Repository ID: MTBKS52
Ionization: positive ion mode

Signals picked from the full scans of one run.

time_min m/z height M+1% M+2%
18.82 119.054 6.1e0 - -
18.82 500.784 3.0e0 - -
18.83 154.959 9.9e0 - -
18.84 130.966 5.6e1 - -
18.84 145.931 2.1e1 - -
18.84 144.995 5.1e0 - -
18.84 112.953 4.1e0 - -
18.85 135.945 3.9e1 - -
18.86 182.987 3.7e1 - -
18.87 139.968 4.5e1 - -
18.87 183.991 1.1e1 - -
18.87 161.950 3.0e0 - -
18.87 238.897 5.1e0 - -
18.88 387.813 3.0e0 - -
18.89 463.726 2.0e0 - -
18.90 156.963 7.6e0 - -
18.90 142.773 3.0e0 - -
18.92 172.013 3.0e0 - -
18.92 198.905 4.1e0 - -
18.92 142.481 2.0e0 - -
18.94 130.966 6.2e1 - -
18.95 234.948 1.3e1 - -
18.96 258.883 1.7e1 - -
18.96 262.871 9.1e0 - -
18.98 116.956 7.1e0 - -
18.99 186.960 4.7e1 - -
18.99 114.969 1.3e1 - -
19.00 184.992 2.0e1 - -
19.00 154.991 1.3e1 - -
19.00 158.003 9.1e0 - -
19.02 146.945 3.1e1 - -
19.02 290.892 4.1e0 - -
19.04 118.945 6.7e1 - -
19.04 115.963 5.1e0 - -
19.05 136.953 7.1e0 - -
19.05 491.711 6.1e0 - -
19.05 111.973 6.1e0 - -
19.07 252.861 2.0e0 - -
19.08 111.032 2.5e1 - -
19.09 142.960 2.2e1 - -
19.09 128.032 5.1e0 - -
19.09 135.949 6.1e1 - -
19.09 137.959 4.1e0 - -
19.09 165.082 3.0e0 - -
19.10 415.790 5.1e0 - -
19.13 101.961 4.1e0 - -
19.14 139.963 2.4e1 - -
19.14 115.959 3.0e0 - -
19.14 130.970 5.5e1 - -
19.14 100.946 8.1e0 - -
19.15 185.024 7.6e0 - -
19.16 101.047 8.1e0 - -
19.17 135.948 5.6e1 - -
19.17 147.061 5.9e0 - -
19.18 143.038 3.0e0 - -
19.19 262.853 6.1e0 - -
19.19 203.037 4.1e0 - -
19.20 400.799 2.0e0 - -
19.21 186.964 4.5e1 - -
19.21 111.036 2.2e1 - -
19.21 156.970 1.2e1 - -
19.21 154.984 1.1e1 - -
19.23 157.996 7.4e0 - -
19.23 392.832 3.0e0 - -
19.24 143.966 4.2e1 - -
19.24 129.998 5.1e0 - -
19.25 142.966 2.1e1 - -
19.25 146.938 3.4e1 - -
19.25 139.025 1.8e1 - -
19.26 113.967 3.3e1 - -
19.26 149.043 3.0e0 - -
19.27 102.098 8.1e0 - -
19.28 128.958 2.5e1 - -
19.30 128.953 2.5e1 - -
19.31 118.947 5.3e1 - -
19.31 186.957 4.7e1 - -
19.31 107.963 1.5e1 - -
19.31 259.872 5.1e0 - -
19.31 143.962 4.8e1 - -
19.31 414.729 8.1e0 - -
19.31 426.797 2.0e0 - -
19.32 129.049 9.4e0 - -
19.32 179.079 6.1e0 - -
19.32 413.828 2.0e0 - -
19.33 142.958 2.8e1 - -
19.33 117.937 2.4e1 - -
19.33 153.969 6.3e0 - -
19.33 140.959 5.1e0 - -
19.36 107.950 1.6e1 - -
19.36 130.968 4.8e1 - -
19.36 193.918 1.8e1 - -
19.36 236.946 1.3e1 - -
19.36 114.966 8.1e0 - -
19.36 116.949 7.1e0 - -
19.36 334.873 4.1e0 - -
19.36 174.978 2.0e0 - -
19.37 234.933 6.1e0 - -
19.38 156.985 1.0e1 - -
19.39 145.937 3.8e1 - -
19.41 113.967 3.0e1 - -
19.41 136.955 4.1e0 - -
19.41 336.857 3.0e0 - -
19.42 128.969 1.2e1 - -
19.42 102.024 6.1e0 - -
19.42 298.074 4.1e0 - -
19.43 129.037 1.2e1 - -
19.44 147.060 7.1e0 - -
19.45 117.933 2.5e1 - -
19.45 149.954 1.6e1 - -
19.45 101.049 9.9e0 - -
19.46 139.966 2.5e1 - -
